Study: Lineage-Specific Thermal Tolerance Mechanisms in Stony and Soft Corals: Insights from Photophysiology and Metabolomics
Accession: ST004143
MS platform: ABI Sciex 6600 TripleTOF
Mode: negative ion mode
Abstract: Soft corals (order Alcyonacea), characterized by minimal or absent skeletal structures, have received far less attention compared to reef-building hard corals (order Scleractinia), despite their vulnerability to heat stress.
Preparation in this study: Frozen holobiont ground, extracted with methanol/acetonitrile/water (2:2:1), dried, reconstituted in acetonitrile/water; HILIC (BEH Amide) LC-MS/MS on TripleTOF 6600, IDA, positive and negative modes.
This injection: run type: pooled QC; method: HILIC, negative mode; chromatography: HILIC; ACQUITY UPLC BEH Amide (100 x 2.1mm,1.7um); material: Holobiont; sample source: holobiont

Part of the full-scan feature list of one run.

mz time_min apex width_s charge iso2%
764.538 2.41 2.4e4 7 1 -
670.211 2.41 6.4e3 8 - -
244.051 2.41 3.2e3 3 - -
606.275 2.41 3.2e3 5 - -
336.122 2.41 3.1e3 4 - -
943.550 2.41 2.3e3 3 - -
430.134 2.42 3.4e4 5 1 -
493.130 2.42 1.6e4 5 1 -
582.375 2.42 1.3e4 8 1 -
305.086 2.42 1.1e4 6 - -
244.081 2.42 9.0e3 11 - -
770.499 2.42 8.4e3 5 - -
155.082 2.42 8.2e3 6 - -
128.071 2.42 7.0e3 7 - -
141.017 2.42 5.8e3 10 - -
782.533 2.42 4.9e3 4 - -
847.595 2.42 4.3e3 5 - -
219.175 2.42 3.6e3 61 - -
122.975 2.42 3.3e3 7 - -
619.339 2.42 2.7e3 3 - -
242.070 2.43 4.0e4 7 1 -
182.046 2.43 3.2e4 8 1 -
254.070 2.43 3.0e4 6 1 -
859.590 2.43 1.4e4 4 - -
483.270 2.43 1.2e4 20 1 -
738.339 2.43 1.1e4 7 1 18
627.282 2.43 1.0e4 7 1 -
577.324 2.43 1.0e4 10 - -
194.048 2.43 9.4e3 5 - -
587.501 2.43 8.0e3 4 - -
591.339 2.43 6.4e3 3 - -
1010.590 2.43 6.3e3 5 1 -
174.993 2.43 6.2e3 7 - -
245.045 2.43 5.7e3 6 - -
236.991 2.43 5.6e3 7 - -
736.508 2.43 4.1e3 3 - -
750.340 2.43 3.8e3 5 - -
96.960 2.43 3.7e3 8 - -
490.204 2.43 3.6e3 6 - -
1111.628 2.43 3.4e3 3 - -
384.088 2.43 3.4e3 4 - -
651.380 2.43 3.1e3 9 - -
791.615 2.43 3.0e3 3 - -
197.091 2.43 2.7e3 13 - -
197.029 2.43 2.6e3 10 - -
457.148 2.43 2.5e3 3 - -
257.044 2.43 2.3e3 4 - -
786.560 2.43 2.2e3 3 - -
744.481 2.44 3.7e4 3 1 -
1043.592 2.44 2.4e4 7 1 -
774.526 2.44 1.1e4 7 1 -
1069.609 2.44 1.1e4 5 1 34
579.255 2.44 5.7e3 9 - -
202.027 2.44 5.5e3 14 - -
1072.585 2.44 4.7e3 5 1 -
559.470 2.44 4.4e3 3 - -
1039.548 2.44 4.4e3 5 - -
240.027 2.44 4.4e3 9 - -
762.586 2.44 3.7e3 3 - -
1099.592 2.44 3.7e3 3 - -
934.627 2.44 3.0e3 3 - -
149.045 2.44 2.9e3 11 - -
289.030 2.44 2.5e3 3 - -
637.281 2.44 2.4e3 5 - -
123.902 2.44 2.2e3 5 - -
627.208 2.45 1.7e4 4 1 -
964.685 2.45 1.1e4 4 1 -
848.570 2.45 9.6e3 3 1 -
577.239 2.45 6.5e3 5 - -
673.342 2.45 6.1e3 10 1 -
629.215 2.45 5.7e3 5 - -
211.061 2.45 5.4e3 16 - -
978.663 2.45 5.0e3 3 - -
681.346 2.45 3.8e3 8 - -
352.220 2.45 3.5e3 24 - -
639.172 2.45 3.4e3 3 - -
180.033 2.46 3.5e4 8 1 -
983.572 2.46 2.2e4 8 1 33
226.033 2.46 1.4e4 8 - -
1009.587 2.46 1.4e4 5 - -
699.359 2.46 1.3e4 9 1 -
509.286 2.46 1.3e4 6 1 -
803.556 2.46 6.4e3 5 - -
831.582 2.46 6.4e3 3 - -
448.291 2.46 5.6e3 3 - -
876.627 2.46 4.6e3 5 1 -
507.441 2.46 4.6e3 5 - -
220.023 2.46 4.4e3 4 - -
267.123 2.46 4.3e3 8 - -
940.639 2.46 4.1e3 3 - -
820.560 2.46 3.2e3 11 - -
206.022 2.46 3.0e3 12 - -
1055.520 2.46 2.9e3 4 - -
936.652 2.47 3.8e4 4 1 18
218.024 2.47 1.5e4 5 - -
1176.589 2.47 1.4e4 4 1 55
287.124 2.47 1.4e4 8 1 -
230.025 2.47 1.0e4 5 - -
746.493 2.47 8.0e3 6 1 -
568.397 2.47 6.4e3 8 1 -
1188.589 2.47 5.1e3 4 1 68
609.314 2.47 4.9e3 3 - -
241.082 2.47 4.6e3 13 - -
312.071 2.47 4.2e3 5 - -
232.022 2.47 3.6e3 3 - -
405.095 2.47 3.5e3 5 - -
716.448 2.47 3.2e3 3 - -
226.996 2.47 2.9e3 23 - -
378.996 2.47 2.9e3 5 - -
369.226 2.47 2.9e3 12 - -
389.204 2.47 2.8e3 5 - -
397.183 2.47 2.5e3 10 - -
912.608 2.48 2.6e4 3 1 53
495.441 2.48 8.7e3 5 1 -
926.584 2.48 7.1e3 3 - -
950.630 2.48 6.8e3 5 1 -
698.554 2.48 6.5e3 5 1 -
1004.562 2.48 6.2e3 10 - -
806.562 2.48 5.4e3 7 1 -
1150.574 2.48 5.4e3 5 1 -
499.276 2.48 5.2e3 6 - -
419.087 2.48 4.4e3 3 - -
330.082 2.48 4.2e3 5 - -
655.192 2.48 3.5e3 7 - -
373.102 2.48 3.2e3 14 - -
392.109 2.48 3.1e3 7 - -
337.121 2.48 3.0e3 5 - -
740.602 2.48 2.8e3 3 - -
607.302 2.48 2.8e3 3 - -
531.146 2.48 2.7e3 3 - -
287.071 2.48 2.2e3 5 - -
175.007 2.48 2.2e3 17 - -
848.599 2.48 2.2e3 7 - -
804.542 2.50 2.2e4 5 1 -
367.211 2.50 1.1e4 14 1 -
835.586 2.50 1.1e4 5 - -
268.094 2.50 7.4e3 5 - -
1029.577 2.50 6.3e3 9 1 -
381.190 2.50 5.7e3 15 - -
593.235 2.50 4.6e3 11 1 -
383.206 2.50 4.5e3 14 - -
908.620 2.50 3.9e3 5 - -
537.486 2.50 3.7e3 4 - -
674.509 2.50 3.2e3 3 - -
387.191 2.50 2.8e3 7 - -
616.221 2.50 2.8e3 5 - -
665.187 2.50 2.4e3 5 - -
399.197 2.50 2.3e3 7 - -
223.072 2.50 2.3e3 8 - -
687.358 2.51 2.4e4 5 1 43
224.032 2.51 1.8e4 17 1 -
297.029 2.51 5.9e3 9 - -
884.577 2.51 5.1e3 3 1 -
284.124 2.51 4.7e3 6 - -
397.258 2.51 4.4e3 15 - -
393.218 2.51 3.6e3 6 - -
170.045 2.51 3.4e3 7 - -
407.206 2.51 2.6e3 11 - -
269.112 2.51 2.5e3 28 - -
403.183 2.51 2.4e3 6 - -
481.255 2.52 2.8e4 3 1 -
798.538 2.52 1.1e4 4 1 -
509.456 2.52 7.5e3 6 1 -
467.409 2.52 6.7e3 5 - -
1049.477 2.52 4.9e3 5 1 -
230.139 2.52 4.1e3 5 - -
896.615 2.52 3.8e3 3 - -
688.524 2.52 3.7e3 3 - -
670.524 2.52 3.4e3 3 - -
712.571 2.52 3.4e3 7 - -
1081.537 2.52 2.4e3 5 - -
360.096 2.52 2.2e3 10 - -
1051.491 2.53 1.9e4 6 1 80
559.304 2.53 1.6e4 3 - -
1089.453 2.53 5.8e3 4 1 67
1083.552 2.53 5.0e3 6 1 -
988.355 2.53 4.1e3 4 1 -
451.228 2.53 4.1e3 3 - -
788.543 2.53 3.7e3 3 - -
1087.445 2.53 3.0e3 5 - -
937.581 2.53 3.0e3 10 - -
517.133 2.53 2.7e3 9 - -
494.180 2.53 2.6e3 5 - -
581.293 2.53 2.2e3 9 - -
990.361 2.54 1.5e4 4 1 25
553.122 2.54 1.5e4 6 1 -
1003.563 2.54 8.5e3 10 - -
427.186 2.54 8.0e3 3 - -
1105.432 2.54 7.4e3 4 1 41
1103.433 2.54 6.7e3 5 - -
670.186 2.54 6.6e3 4 - -
664.456 2.54 5.9e3 3 - -
1067.461 2.54 5.2e3 6 1 67
343.035 2.54 3.6e3 4 - -
1057.529 2.54 3.5e3 7 - -
655.333 2.54 3.3e3 10 - -
609.240 2.54 3.1e3 6 - -
1043.454 2.54 2.3e3 5 - -
818.565 2.55 1.4e4 7 - -
361.176 2.55 8.3e3 4 - -
432.152 2.55 4.1e3 3 - -
1109.444 2.55 2.6e3 4 - -
282.119 2.55 2.1e3 3 - -
758.495 2.56 1.2e4 4 1 -
386.193 2.56 5.9e3 4 - -
978.557 2.56 4.5e3 7 - -
735.213 2.56 3.9e3 4 - -
1088.454 2.56 2.5e3 4 - -
989.546 2.57 3.5e4 8 1 -
929.526 2.57 2.5e4 10 1 -
1025.474 2.57 2.1e4 4 1 70
605.356 2.57 1.8e4 3 1 -
964.428 2.57 1.3e4 5 - -
776.233 2.57 8.5e3 3 1 -
898.594 2.57 7.1e3 3 - -
641.175 2.57 5.9e3 8 - -
587.345 2.57 5.8e3 3 - -
1065.443 2.57 4.6e3 4 - -
1005.496 2.57 4.6e3 4 - -
507.271 2.57 4.0e3 5 - -
1083.434 2.57 3.5e3 3 - -
962.422 2.57 2.7e3 5 - -
521.287 2.58 3.7e4 3 1 -
636.425 2.58 9.2e3 3 - -
211.108 2.58 8.7e3 4 - -
773.185 2.58 8.0e3 6 - -
1079.413 2.58 7.8e3 4 1 43
1077.416 2.58 7.1e3 3 1 -
1063.445 2.58 5.9e3 4 - -
603.340 2.58 5.8e3 2 - -
1041.447 2.58 4.6e3 4 1 -
1061.436 2.58 4.1e3 4 - -
681.116 2.58 3.5e3 4 - -
1129.473 2.58 3.5e3 3 1 -
554.344 2.58 2.9e3 18 - -
770.187 2.59 3.8e4 4 1 70
311.044 2.59 3.6e4 4 1 -
649.201 2.59 3.6e4 5 1 90
953.586 2.59 2.9e4 4 1 -
909.557 2.59 2.5e4 3 1 -
677.123 2.59 1.6e4 3 1 84
321.109 2.59 1.5e4 3 - -
730.467 2.59 1.4e4 3 1 -
907.540 2.59 1.2e4 6 1 -
615.234 2.59 1.2e4 3 - -
516.128 2.59 1.2e4 10 - -
665.182 2.59 8.5e3 3 1 -
133.628 2.59 7.8e3 8 - -
509.284 2.59 7.4e3 3 - -
506.126 2.59 4.7e3 7 - -
92.025 2.59 4.1e3 8 - -
452.093 2.59 4.0e3 7 - -
760.506 2.59 3.7e3 4 - -
716.465 2.59 3.3e3 3 - -
820.571 2.59 2.7e3 6 - -
500.175 2.59 2.7e3 3 - -
913.585 2.59 2.6e3 5 - -
485.259 2.59 2.4e3 3 - -
702.162 2.59 2.3e3 3 - -
107.036 2.60 3.8e4 8 1 -
939.488 2.60 2.8e4 4 1 -
170.023 2.60 2.3e4 7 - -
243.062 2.60 2.0e4 6 - -
613.239 2.60 1.8e4 4 - -
134.894 2.60 1.6e4 6 - -
653.202 2.60 9.7e3 4 - -
172.021 2.60 7.3e3 7 - -
553.517 2.60 7.2e3 3 - -
300.039 2.60 6.7e3 24 - -
272.000 2.60 6.4e3 18 - -
905.525 2.60 6.3e3 4 1 -
1003.489 2.60 4.6e3 3 - -
421.085 2.60 4.5e3 4 - -
136.891 2.60 4.2e3 20 - -
703.159 2.60 3.7e3 4 - -
560.330 2.60 2.9e3 7 - -
454.098 2.60 2.6e3 6 - -
476.186 2.60 2.3e3 10 - -
360.119 2.60 2.3e3 4 - -
576.247 2.60 2.3e3 3 - -
1087.473 2.60 2.2e3 4 - -
889.590 2.60 2.1e3 4 - -
670.197 2.61 1.8e4 5 - -
553.267 2.61 1.7e4 4 1 -
917.504 2.61 1.2e4 6 1 -
661.155 2.61 4.5e3 5 - -
550.314 2.61 3.4e3 3 - -
641.112 2.62 2.2e4 4 1 -
733.180 2.62 2.1e4 4 - -
577.324 2.62 2.1e4 3 1 -
531.166 2.62 2.0e4 4 1 21
701.115 2.62 1.6e4 2 1 -
659.148 2.62 1.2e4 5 - -
873.338 2.62 7.9e3 4 - -
848.241 2.62 7.5e3 3 - -
735.183 2.62 7.4e3 3 - -
623.176 2.62 4.5e3 6 - -
672.180 2.62 3.6e3 4 - -
957.270 2.62 3.4e3 5 1 64
803.256 2.62 3.1e3 3 - -
563.191 2.62 2.5e3 2 - -
857.167 2.62 2.5e3 4 - -
802.262 2.62 2.3e3 6 - -
483.271 2.63 3.2e4 3 - -
703.120 2.63 2.2e4 3 1 36
917.498 2.63 1.5e4 5 1 -
671.189 2.63 1.1e4 4 - -
229.064 2.63 2.5e3 5 - -
481.256 2.64 2.5e4 2 1 -
368.016 2.64 7.9e3 3 1 79
732.477 2.64 3.2e3 4 - -
915.487 2.64 2.3e3 3 - -
581.254 2.64 2.3e3 7 - -
895.515 2.65 1.6e4 4 1 -
893.502 2.65 7.8e3 3 - -
627.283 2.65 5.6e3 3 - -
675.136 2.65 4.8e3 3 1 -
275.094 2.65 3.6e3 5 - -
401.102 2.65 3.4e3 4 - -
144.869 2.66 2.3e4 27 - -
146.866 2.66 2.3e4 27 - -
1023.508 2.66 1.7e4 4 1 -
258.921 2.66 1.6e4 12 - -
198.954 2.66 1.5e4 19 - -
155.910 2.66 1.4e4 15 - -
648.460 2.66 1.3e4 3 1 -
157.908 2.66 1.2e4 16 - -
323.089 2.66 1.1e4 3 - -
337.121 2.66 1.1e4 3 - -
325.201 2.66 9.7e3 17 1 -
377.269 2.66 7.3e3 3 - -
1007.512 2.66 7.2e3 10 - -
981.497 2.66 6.8e3 5 1 -
312.908 2.66 6.5e3 10 - -
433.181 2.66 5.7e3 3 - -
339.180 2.66 5.6e3 23 - -
330.918 2.66 5.1e3 10 - -
341.063 2.66 4.6e3 10 - -
182.932 2.66 4.6e3 12 - -
257.926 2.66 4.1e3 16 - -
256.766 2.66 3.9e3 14 - -
186.040 2.66 3.8e3 16 - -
218.009 2.66 3.8e3 22 - -
141.002 2.66 3.5e3 3 - -
159.905 2.66 3.3e3 14 - -
276.931 2.66 3.3e3 12 - -
124.991 2.66 3.1e3 15 - -
217.028 2.66 3.0e3 4 - -
258.763 2.66 2.9e3 13 - -
469.160 2.66 2.6e3 3 - -
314.906 2.66 2.4e3 11 - -
380.904 2.66 2.4e3 11 - -
673.133 2.66 2.4e3 11 - -
377.997 2.68 8.8e3 5 - -
212.056 2.68 6.9e3 5 - -
871.515 2.68 6.6e3 4 - -
379.995 2.68 4.7e3 3 - -
408.154 2.68 4.6e3 3 - -
621.175 2.68 4.4e3 4 - -
658.384 2.68 4.4e3 5 - -
413.170 2.68 3.6e3 3 - -
873.518 2.68 2.8e3 3 - -
450.152 2.68 2.6e3 4 - -
1009.526 2.69 1.9e4 7 1 59
405.096 2.69 9.0e3 5 1 -
558.329 2.69 7.7e3 15 - -
499.017 2.69 3.7e3 5 - -
501.015 2.69 3.2e3 3 - -
540.364 2.69 2.9e3 7 - -
359.063 2.69 2.7e3 6 - -
869.503 2.69 2.4e3 3 - -
525.222 2.69 2.4e3 9 - -
999.507 2.70 2.9e4 6 1 58
620.426 2.70 1.7e4 3 1 -
241.082 2.70 1.7e4 3 - -
393.203 2.70 1.2e4 3 - -
997.499 2.70 8.1e3 6 1 -
197.092 2.70 8.0e3 3 - -
223.072 2.70 6.3e3 5 - -
517.323 2.70 3.8e3 19 - -
325.101 2.70 3.3e3 4 - -
219.070 2.70 2.7e3 5 - -
173.010 2.70 2.6e3 4 - -
213.088 2.70 2.5e3 3 - -
830.587 2.71 1.3e4 6 1 -
790.193 2.71 4.7e3 6 1 -
650.473 2.71 3.9e3 5 1 -
828.571 2.71 2.9e3 4 - -
681.185 2.71 2.7e3 4 - -
975.506 2.71 2.5e3 7 1 -
657.139 2.72 3.3e4 4 1 67
135.031 2.72 2.9e4 8 1 -
614.338 2.72 6.3e3 3 - -
700.466 2.72 3.7e3 4 - -
977.520 2.72 3.6e3 4 1 55
1041.518 2.72 2.4e3 4 - -
419.169 2.72 2.3e3 3 - -
302.066 2.73 3.3e4 6 1 36
983.511 2.73 1.4e4 8 1 57
387.086 2.73 6.0e3 4 1 -
